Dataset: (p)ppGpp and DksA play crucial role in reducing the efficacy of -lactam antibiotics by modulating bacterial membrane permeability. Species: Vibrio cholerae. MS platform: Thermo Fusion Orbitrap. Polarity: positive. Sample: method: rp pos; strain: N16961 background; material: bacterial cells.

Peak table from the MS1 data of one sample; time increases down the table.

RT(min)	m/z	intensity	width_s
0.13	155.1342	4.6e3	14
0.16	141.0660	4.8e3	18
0.22	127.0347	5.0e3	14
0.22	119.0704	4.8e3	27
0.22	521.1362	4.6e3	16
0.22	105.9349	4.2e3	16
0.25	206.0668	3.8e3	23
0.25	95.0493	3.8e3	16
0.25	116.0166	3.6e3	16
0.28	286.2823	5.8e3	14
0.28	181.0859	3.4e3	12
0.31	136.1050	6.0e3	16
0.31	153.0339	5.8e3	12
0.31	145.0860	3.9e3	16
0.31	185.0809	3.8e3	14
0.31	144.1101	3.4e3	14
0.34	197.1173	4.1e3	18
0.34	241.2527	3.9e3	19
0.37	115.0503	5.1e3	12
0.40	136.1203	5.4e3	21
0.40	181.0712	4.6e3	11
0.40	327.0083	3.5e3	11
0.43	100.0395	5.5e3	12
0.43	187.0081	4.2e3	7
0.46	91.0543	3.9e3	16
0.46	289.2375	3.5e3	19
0.49	217.1071	9.0e3	23
0.49	172.9924	4.9e3	18
0.49	223.0966	4.0e3	7
0.52	171.1016	6.5e3	11
0.55	176.9707	3.8e4	7
0.55	177.0070	3.3e4	5
0.55	143.9969	2.7e4	7
0.55	152.9688	1.3e4	5
0.57	184.0580	2.7e4	11
0.60	301.1411	3.9e4	7
0.60	215.1254	3.9e4	9
0.60	441.2977	3.6e4	9
0.60	185.1148	3.4e4	7
0.60	225.1826	2.8e4	12
0.60	193.1201	1.7e4	12
0.60	237.1832	1.5e4	12
0.60	183.1013	1.4e4	57
0.66	156.0768	3.7e4	7
0.69	171.0053	3.1e4	7
0.69	127.0391	2.8e4	20
0.69	207.0053	2.6e4	5
0.69	231.0265	2.5e4	7
0.69	109.0285	2.2e4	7
0.69	97.0285	2.0e4	12
0.72	337.0408	3.2e4	7
0.72	85.0286	1.5e4	12
0.72	203.0855	1.4e4	12
0.72	277.2487	1.1e4	28
0.75	113.0234	1.9e4	9
0.78	186.0761	3.3e4	9
0.78	177.0070	2.7e4	5
0.78	115.0375	2.3e4	11
0.78	405.0096	1.5e4	21
0.78	427.0769	1.5e4	7
0.78	114.0551	1.2e4	190
0.78	132.0656	1.2e4	41
0.78	93.0548	9.5e3	9
0.78	117.0547	8.4e3	23
0.78	146.0812	8.0e3	27
0.78	128.0707	7.2e3	184
0.78	374.1030	7.1e3	11
0.81	765.2063	3.4e4	5
0.81	620.1001	3.3e4	7
0.81	428.0368	3.0e4	16
0.81	70.0653	3.0e4	11
0.81	173.0921	2.8e4	9
0.81	145.0496	2.6e4	12
0.81	117.1023	1.9e4	9
0.81	248.1241	1.9e4	7
0.81	143.0816	1.7e4	9
0.81	138.0550	1.6e4	12
0.81	260.0531	1.6e4	9
0.81	163.0602	1.5e4	7
0.81	100.0758	1.4e4	11
0.81	130.9648	1.4e4	9
0.81	275.1350	1.4e4	7
0.81	176.0917	1.2e4	9
0.81	129.0659	1.0e4	35
0.81	115.0389	9.8e3	21
0.81	119.0181	8.8e3	7
0.81	158.0812	6.6e3	23
0.84	684.2558	2.5e4	7
0.84	187.1077	1.7e4	7
0.87	630.0709	2.2e4	19
0.90	217.0319	2.0e4	11
0.90	151.9746	4.4e3	11
0.93	393.0833	6.0e3	7
0.93	223.0029	5.5e3	7
0.93	254.9749	5.4e3	7
0.96	306.9973	2.5e4	7
0.96	234.9536	2.2e4	11
0.96	178.9927	2.1e4	11
0.96	233.9458	1.9e4	11
0.96	167.0914	9.3e3	12
